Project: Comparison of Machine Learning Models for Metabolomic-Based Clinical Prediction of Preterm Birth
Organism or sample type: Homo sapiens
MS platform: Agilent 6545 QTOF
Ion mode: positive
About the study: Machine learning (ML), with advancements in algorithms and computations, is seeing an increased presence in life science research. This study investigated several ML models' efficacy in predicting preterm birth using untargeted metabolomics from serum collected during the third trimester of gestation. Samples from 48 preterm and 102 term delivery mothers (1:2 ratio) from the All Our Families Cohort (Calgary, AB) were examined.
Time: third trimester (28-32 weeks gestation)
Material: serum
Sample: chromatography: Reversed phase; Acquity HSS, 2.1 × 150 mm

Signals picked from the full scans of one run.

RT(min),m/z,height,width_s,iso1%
5.63,285.166,2.5e3,3,18
5.63,271.114,1.4e3,4,-
5.63,208.130,1.1e3,9,-
5.63,217.081,9.3e2,5,-
5.63,109.101,6.5e2,8,-
5.63,221.078,1.4e3,3,-
5.63,535.271,5.0e2,3,-
5.64,135.554,2.5e3,4,-
5.64,213.110,2.2e3,6,-
5.64,307.150,9.9e2,6,-
5.64,172.027,8.5e2,4,-
5.64,611.359,8.3e2,7,-
5.64,205.083,8.1e2,10,-
5.64,238.141,7.9e2,3,-
5.64,337.124,5.3e2,3,-
5.64,319.151,5.0e2,2,-
5.64,210.101,2.7e3,2,21
5.64,275.079,2.4e3,3,-
5.64,131.001,2.1e3,4,-
5.64,99.080,1.2e3,3,-
5.64,292.069,1.1e3,3,-
5.64,450.274,9.9e2,8,-
5.64,191.128,9.2e2,3,-
5.64,161.065,6.7e2,3,-
5.64,71.086,5.1e2,3,-
5.65,188.000,7.1e2,4,-
5.65,235.093,6.8e2,6,-
5.65,237.145,4.5e2,10,-
5.66,167.118,1.7e3,4,-
5.66,303.119,7.3e2,4,-
5.67,265.140,1.1e3,5,-
5.67,419.223,8.9e2,7,-
5.67,186.221,8.6e2,5,-
5.68,191.031,5.4e2,3,-
5.68,234.112,1.0e3,3,-
5.69,177.088,9.7e2,6,-
5.69,113.043,5.4e2,1,-
5.69,273.120,4.5e2,2,-
5.69,235.129,6.4e2,3,-
5.69,122.096,4.6e2,11,-
